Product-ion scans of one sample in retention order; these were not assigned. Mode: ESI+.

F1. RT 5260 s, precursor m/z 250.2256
S over 25%: [193.1481,190.0844,179.1302,178.1603,153.1204,138.1116]
M 5 to 25%: [233.2314,232.1792,192.2359,140.1114]
W up to 5%: [222.1550,206.1523,194.2094,191.1711,180.0975,139.1484]

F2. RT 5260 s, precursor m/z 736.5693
S over 25%: [185.0754,184.0719]
M 5 to 25%: [186.0762]

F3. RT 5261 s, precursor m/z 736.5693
S over 25%: [184.9680,183.9947]
M 5 to 25%: [719.5154,718.7054,701.6819,676.4762,663.6135,497.4290,439.4091,186.0382]
W up to 5%: [690.6844,678.6534,662.9285,661.0621,629.7753,551.5714,547.4326,519.4535,498.3858,479.3610,463.3893,397.2380]

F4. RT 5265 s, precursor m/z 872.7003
S over 25%: [855.7740,184.0114]
M 5 to 25%: [599.4965,575.5546,551.4843]
W up to 5%: [854.9481,837.8059,812.7435,687.7478,608.6281,601.6417,577.6023,573.5681,185.0669]

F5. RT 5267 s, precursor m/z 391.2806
S over 25%: [279.0660,148.9410,113.0826]
M 5 to 25%: [373.3066,261.0602,166.9481,71.0503]
W up to 5%: [374.2344,334.2542,331.2682]

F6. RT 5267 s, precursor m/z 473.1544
S over 25%: [237.0814,195.0346]
M 5 to 25%: [417.2160,361.1537,116.9672,103.0747]
W up to 5%: [399.1943,325.1577,267.1212,209.0761,167.1525]

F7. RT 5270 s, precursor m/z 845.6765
S over 25%: [184.0073]
M 5 to 25%: [829.7793,828.7897,787.4592,601.5494,575.4851,573.5406,551.5643,549.5663,547.5165]
W up to 5%: [811.8739,788.7310,705.5669,661.7408,652.8279,577.5321,523.4579,186.0928,185.0480]

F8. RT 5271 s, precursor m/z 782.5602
S over 25%: [723.5184,184.0185]
M 5 to 25%: [724.5660,641.6733,599.5654]
W up to 5%: [764.6434,722.5420,537.5790,523.5380,509.4406]

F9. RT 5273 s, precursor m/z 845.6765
S over 25%: [183.9621]
M 5 to 25%: [828.7896,827.6611,786.6088,184.9302]
W up to 5%: [785.7101,572.3835,548.6302,524.4008]

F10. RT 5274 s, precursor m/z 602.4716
S over 25%: [573.2964,462.4379,453.9764,435.4225,427.0086,386.8404,377.4075,355.0972,261.9297,259.0908,173.0022,156.1383,142.1214,122.1111,121.1004,100.1112,95.0850]

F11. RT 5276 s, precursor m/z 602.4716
S over 25%: [585.4336,584.5466,544.4657]
M 5 to 25%: [586.3654,566.3369,559.5310,546.5576,545.4252,543.5135,542.3730,528.4033,527.5950,492.4222,454.2755,440.4984,398.9562,395.2373,357.3517,320.3673,296.1601,156.1419,135.1010]

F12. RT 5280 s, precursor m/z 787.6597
S over 25%: [184.0427]
M 5 to 25%: [769.6660,185.0423]
W up to 5%: [770.5386,745.6564,744.6606,729.6628,727.3895,647.5706,646.5415]

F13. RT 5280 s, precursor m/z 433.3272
S over 25%: [210.9481,149.0222,98.9836]
M 5 to 25%: [320.9163,208.9514]
W up to 5%: [322.9138,212.9471]

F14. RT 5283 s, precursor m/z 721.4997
S over 25%: [703.4739,661.4103,597.6417,183.9836]
M 5 to 25%: [704.4125,694.9496,690.1931,677.3051,663.5674,623.5176,573.4451,559.3432,551.5679,539.2480,537.5117,531.2235,493.4739,483.2729,469.3538,427.2174,339.2975,185.0591]

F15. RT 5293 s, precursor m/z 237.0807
S over 25%: [196.0376,195.0344,117.9702,116.9671]
M 5 to 25%: [134.9776]
W up to 5%: [178.1235,144.0210,96.9758]

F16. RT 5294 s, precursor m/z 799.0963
S over 25%: [781.5581,780.6072,756.6051,755.5049,740.6425,739.5293,658.4769,657.6860,184.0722]
M 5 to 25%: [741.7037,735.1938,675.6448,656.6580,616.7808,605.2055,597.5756,571.6045,525.4596,515.2744,429.1732,411.0157,185.0921]

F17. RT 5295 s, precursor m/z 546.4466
S over 25%: [529.4000,528.3853,447.2628]
M 5 to 25%: [530.4263,516.4304,511.3003,505.1481,489.0393,488.2939,487.2618,486.3232,461.3359,452.0116,411.4605,401.0609,353.0598,352.0735,283.2994,265.1334]
W up to 5%: [377.2197,232.0224,169.1104]

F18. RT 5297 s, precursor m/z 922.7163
S over 25%: [905.8013,837.6830,649.5485,577.5896]
M 5 to 25%: [904.8278,863.7078,686.2622,625.4991,623.6077,601.6862,576.4647,575.4902,313.1965,311.2731]
W up to 5%: [887.7303,865.6935,864.6202,838.6722,739.5360,627.5895,599.4039,293.2327]

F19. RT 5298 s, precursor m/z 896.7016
S over 25%: [879.7720,837.7026,623.5626,551.4738,184.0448]
M 5 to 25%: [878.7908,838.7278,836.5569,811.6493,713.6293,601.4748,599.5544,597.5675,575.4926,549.4404]
W up to 5%: [880.6113,756.6282,712.8420,711.6089,577.5264,311.3145,293.2196]

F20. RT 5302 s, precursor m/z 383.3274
S over 25%: [365.2859,327.1822,247.2944]
M 5 to 25%: [366.1617,325.2160,324.4020,323.2015,309.2875,271.3326,269.2931,255.2012,253.2165,251.1502,211.2024,177.1408,175.1011,165.1165,163.1236,161.1647,149.0843,137.1339,123.1291]

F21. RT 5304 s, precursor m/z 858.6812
S over 25%: [799.5892,183.9916]
M 5 to 25%: [840.8035,800.7053,798.6462,717.6562,675.6613,196.2064]
W up to 5%: [841.7539,822.7159,814.5477,770.6720,738.4277,734.8000,728.6753,673.7020,656.6908,646.4498,638.5274,602.6737,601.5503,594.5576]

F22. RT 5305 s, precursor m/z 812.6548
S over 25%: [753.5333,183.9769]
M 5 to 25%: [795.7012,794.7452,754.5563,752.6838,728.5975,671.5211,627.5923,184.9977]
W up to 5%: [793.8809,769.5609,766.6205,727.6798,725.4567,673.6625,630.9471,629.5614,617.9583,539.5329,528.3439,467.4686]

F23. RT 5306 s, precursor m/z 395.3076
S over 25%: [378.2549,377.2415,353.3000,335.2701]
M 5 to 25%: [379.3972,359.4138,352.2775,350.2705,349.1735,337.2736,336.2275,323.2015,319.2370,307.1118,283.0956,281.1672,267.2398,253.7707,233.1359,193.1457,191.1497,151.1503]

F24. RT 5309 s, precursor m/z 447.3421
S over 25%: [307.1285,289.0469,141.0592]
M 5 to 25%: [148.8824,99.0570,85.0470]
W up to 5%: [430.9904]

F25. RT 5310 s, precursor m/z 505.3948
S over 25%: [488.2565,487.3570,445.2951]
M 5 to 25%: [496.9103,489.1888,463.4659,462.5203,449.2475,448.3259,447.3172,446.4237,429.1394,417.3771,403.3235,387.3453,371.2447,323.1380,311.1347,283.1290,269.1156]
W up to 5%: [391.3491,307.2918]

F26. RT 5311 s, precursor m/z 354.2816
S over 25%: [337.1679,175.0234,103.0512]
M 5 to 25%: [336.3395]

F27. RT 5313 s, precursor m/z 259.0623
S over 25%: [242.0853,240.9984,217.0474]
M 5 to 25%: [230.1071,227.1280,216.0487,214.1532,213.2234,202.0996,199.9462,199.0422,185.1103,184.2241,175.1830,162.0696,157.0162,151.0648,147.0359,143.1013,135.0999,121.0038,99.0117]

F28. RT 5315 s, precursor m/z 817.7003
S over 25%: [184.0168]
M 5 to 25%: [799.7446,775.5580,757.2931,185.0317]
W up to 5%: [800.7438,774.4066,759.6909,758.7031,677.5012,676.6527,185.9888]

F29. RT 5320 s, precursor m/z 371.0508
S over 25%: [355.0471,353.2240,328.9708,259.1424,194.9873]
M 5 to 25%: [354.1884,313.2085,310.9085,294.9361,283.2104,241.1883,147.0845,129.0142]
W up to 5%: [352.1985,329.9093,312.0894,297.1853,269.0528,268.3011,244.2462,161.0605,110.9563]

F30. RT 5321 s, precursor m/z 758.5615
S over 25%: [699.4789,183.9834]
M 5 to 25%: [740.6666,502.9861,429.0768,280.9704]
W up to 5%: [741.5648,722.8301,700.4905,698.5100,617.4680,576.1794,575.5172,504.1321,430.1808,355.0303,340.9414]

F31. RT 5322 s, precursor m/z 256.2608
S over 25%: [238.1554,196.0471]
M 5 to 25%: [256.2575,239.1980,228.2132,221.1435,220.2218,214.1006,213.1524,210.0780,198.1369,197.1296,195.1643,174.0406,172.1071,156.0735,155.0552,152.0335,142.0749,141.1234,140.1661,128.1447]

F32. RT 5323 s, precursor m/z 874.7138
S over 25%: [857.7899,601.5609,577.5273,575.5454,184.0090]
M 5 to 25%: [856.6859,839.8602,815.5338,603.6588,576.6913,551.6172,185.0008]
W up to 5%: [756.6957,733.7227,728.5836,629.5698,602.5216,600.6463,591.7198,579.5592,573.7721,553.3486]

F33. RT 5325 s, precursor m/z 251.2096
S over 25%: [233.1345,194.1688,191.0647,154.0608]
M 5 to 25%: [234.1931,215.1914,209.1299,208.1706,193.1301,192.1721,180.1963,179.2070,178.1812,153.2007,152.1581,139.1365,138.0847,124.1455,123.1110,98.1228]
W up to 5%: [121.1645,110.0789]

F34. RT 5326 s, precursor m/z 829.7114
S over 25%: [811.6694,183.9731]
M 5 to 25%: [812.6318,771.5190,770.4774,769.5883,688.6959]
W up to 5%: [801.7401,783.6473,647.4553,646.5104,576.5179,573.5754,524.0055]

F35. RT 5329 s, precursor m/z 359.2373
S over 25%: [342.1552,341.1687,323.2778,301.1434,299.2280]
M 5 to 25%: [343.1451,316.9527,316.1922,313.1521,302.2846,289.0145,285.0694,283.2461,255.0537,247.2784,235.2061,221.2149,211.1382,197.0577,189.1161,171.1177,169.1590]

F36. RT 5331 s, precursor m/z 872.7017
S over 25%: [855.7765,184.0035]
M 5 to 25%: [608.3705,599.4742,575.5189,573.4792,551.5471]
W up to 5%: [872.7126,855.1060,837.8715,601.4818,577.5786,184.8433]

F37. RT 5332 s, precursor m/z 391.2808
S over 25%: [279.1238,148.9537,113.0703]
M 5 to 25%: [374.1965,373.3596,260.9495,166.9987]
W up to 5%: [363.3145,331.2536,279.8123]

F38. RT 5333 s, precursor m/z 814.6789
S over 25%: [796.7594,184.0406]
M 5 to 25%: [771.6272,756.6416,729.6116,673.5450,185.0234]
W up to 5%: [755.5769,754.6525,674.6510,629.5585]

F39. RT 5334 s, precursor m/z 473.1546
S over 25%: [237.0812,195.0346]
M 5 to 25%: [417.2161,361.1539,325.1591,116.9674,103.0748]
W up to 5%: [399.1962,305.0921,267.1173,253.1387,209.0766,134.9786,123.0406]

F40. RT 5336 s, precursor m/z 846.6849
S over 25%: [184.0028]
M 5 to 25%: [829.8140,828.7850,787.6161,601.5093,575.6123,573.5875,549.5156,547.4303,184.9772]
W up to 5%: [827.9441,811.9014,727.9156,705.6326,661.6979,608.4350,551.6464,393.1509]

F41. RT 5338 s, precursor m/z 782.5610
S over 25%: [723.5203,184.0367]
M 5 to 25%: [724.4758,641.6703,599.4796]
W up to 5%: [765.5239,764.5275,722.5371,577.4861,537.5184,523.4801,509.5324]

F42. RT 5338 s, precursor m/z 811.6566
S over 25%: [752.6035,184.0210]
M 5 to 25%: [793.6406,753.5343,751.6534,628.6099,617.8516]
W up to 5%: [794.6296,769.3815,726.5496,671.5533,629.7023,627.6398,538.6082,184.9824]

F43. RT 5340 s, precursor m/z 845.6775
S over 25%: [183.9993]
M 5 to 25%: [828.8248,827.6766,785.6501,185.0295]
W up to 5%: [787.6428,786.5266,704.8590,670.9867,660.7643,600.5338,548.6193,547.4954,186.0915]

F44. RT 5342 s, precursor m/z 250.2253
S over 25%: [193.0986,190.0800,179.0905,178.0889,153.0589,138.0351]
M 5 to 25%: [233.0733,232.1685,192.1599,191.1575,140.0820]
W up to 5%: [208.1234,152.0350,138.9005]

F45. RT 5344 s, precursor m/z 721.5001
S over 25%: [703.6334,661.4395,597.4900,184.0086]
M 5 to 25%: [685.6642,664.3767,662.7406,633.3085,623.5577,603.4467,591.1866,580.6047,575.6052,551.4979,549.6919,537.6604,533.3799,475.3478,449.1819,327.2216,269.7579,184.9491]

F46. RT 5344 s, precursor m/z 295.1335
S over 25%: [277.2263,277.1897,253.0980,253.0849,238.2150,233.2323,224.7392,195.0344,169.8010,163.1539,149.1308,139.1210,123.0794,119.0571,109.1005,98.0958,95.0857]

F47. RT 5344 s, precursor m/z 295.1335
S over 25%: [277.1957,238.2246,237.0698,235.2441,223.2284]
M 5 to 25%: [278.1975,259.1928,253.1025,252.2632,249.2647,239.2131,236.2704,221.1821,207.0697,194.1669,193.1756,183.1527,139.1188]
W up to 5%: [251.2041,210.1273,196.1858,123.1292]

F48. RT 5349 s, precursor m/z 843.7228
S over 25%: [825.6404,184.0011]
W up to 5%: [826.6119,783.5571,758.5852,185.0585]

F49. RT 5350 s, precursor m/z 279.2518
S over 25%: [279.2549,236.2104,222.1949,207.1839,164.1420,153.1374,150.1265,139.1219,138.1268,124.1112]
M 5 to 25%: [262.2260,196.1795,190.1574,179.1527,178.1575,167.1527,165.1372,149.0223,141.1374,110.0956,98.0958]
W up to 5%: [221.2003]

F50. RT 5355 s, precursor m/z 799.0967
S over 25%: [781.6993,780.7838,756.4775,755.5160,740.6472,739.5303,657.6204,184.0278]
M 5 to 25%: [742.3333,741.5928,738.3483,714.4479,711.8425,675.6477,658.5996,655.5763,605.2764,604.5280,599.5195,575.4430,517.3837,410.9569]

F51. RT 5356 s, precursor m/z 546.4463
S over 25%: [529.3715,528.4161,447.4282]
M 5 to 25%: [530.5221,511.3326,495.9166,490.3675,489.0975,488.2994,487.4059,486.3843,471.4385,461.3793,458.4046,445.1013,429.3421,427.6518,416.2993,399.3167,382.9962,346.0771,323.2292]

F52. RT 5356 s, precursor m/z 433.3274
S over 25%: [210.9484,98.9836]
M 5 to 25%: [208.9514,149.0223]
W up to 5%: [322.9124,320.9174,238.9978,212.9441]

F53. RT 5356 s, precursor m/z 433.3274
S over 25%: [415.2653,322.8828,320.8594,293.1543,289.0198,275.1117,141.0733,127.0474,85.0692]
M 5 to 25%: [416.2761,391.2730,375.1787,373.3307,345.1562,324.0073,321.6849,318.8587,307.1917,274.2881,239.1101,210.8561,148.9505]

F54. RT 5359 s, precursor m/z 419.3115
S over 25%: [293.1586,275.0987,127.0124]
M 5 to 25%: [402.2720,401.2526,383.3444,377.1049,363.2016,361.1209,359.3031,345.0989,274.2305,148.9759]
W up to 5%: [410.7890,384.2279,307.1742,289.1522,276.0214,261.0968,222.9699,221.0873,195.0890]

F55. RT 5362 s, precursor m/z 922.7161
S over 25%: [905.7766,837.7194,649.5814,577.6272]
M 5 to 25%: [904.7960,864.5962,863.6991,686.5227,625.5294,623.5737,601.5868,576.6202,575.5118,313.1700,311.1980]
W up to 5%: [887.9293,838.6740,821.5996,739.7529,648.9690,595.6141,293.2111]

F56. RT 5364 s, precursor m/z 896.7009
S over 25%: [879.8685,837.6775,623.5121,599.4950,575.5693,551.5988,183.9915]
M 5 to 25%: [878.6851,861.9579,838.7743,836.8179,811.7706,713.8145,711.8429,651.6178,597.5571,549.5450,311.1205]
W up to 5%: [756.7156,625.7368,601.6268,577.5428]

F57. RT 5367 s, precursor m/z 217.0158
S over 25%: [199.1797,157.9898]
M 5 to 25%: [185.1555,173.1363,159.0271,157.1773,155.0851]
W up to 5%: [200.1631,198.0213,184.1462,181.1180,172.1582,171.0686,156.1331,149.1218,144.9458,143.0585,135.0848,133.0658,95.1095]

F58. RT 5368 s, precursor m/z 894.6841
S over 25%: [711.6199,184.0718,146.9806]
M 5 to 25%: [835.6098,689.6376]
W up to 5%: [894.6823,467.2498,124.9988]

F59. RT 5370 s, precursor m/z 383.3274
S over 25%: [365.2496,326.9186,247.1601]
M 5 to 25%: [366.2835,355.3579,347.2148,337.2051,328.0265,325.1770,324.0911,323.1161,311.2147,309.2065,301.3535,287.1652,273.1645,271.1671,239.1029,213.0197,193.0569,175.1911,163.1530]

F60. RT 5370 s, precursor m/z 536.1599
S over 25%: [415.0338,299.0594,281.0490,149.0437]
M 5 to 25%: [476.8668,417.8534,359.0255,344.9738,341.0150,239.0929,223.0620,221.0824,167.0541]
W up to 5%: [355.0671,326.9643,225.0413]

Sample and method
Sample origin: Mus musculus
Preparation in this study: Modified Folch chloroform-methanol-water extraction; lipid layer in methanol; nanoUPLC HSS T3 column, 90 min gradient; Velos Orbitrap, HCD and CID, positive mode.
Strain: C57BL/6J
Method: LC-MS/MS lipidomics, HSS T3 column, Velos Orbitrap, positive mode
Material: lung
Project: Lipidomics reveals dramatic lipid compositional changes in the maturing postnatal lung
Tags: lipidomics, metabolomics, lung, development, proteomics
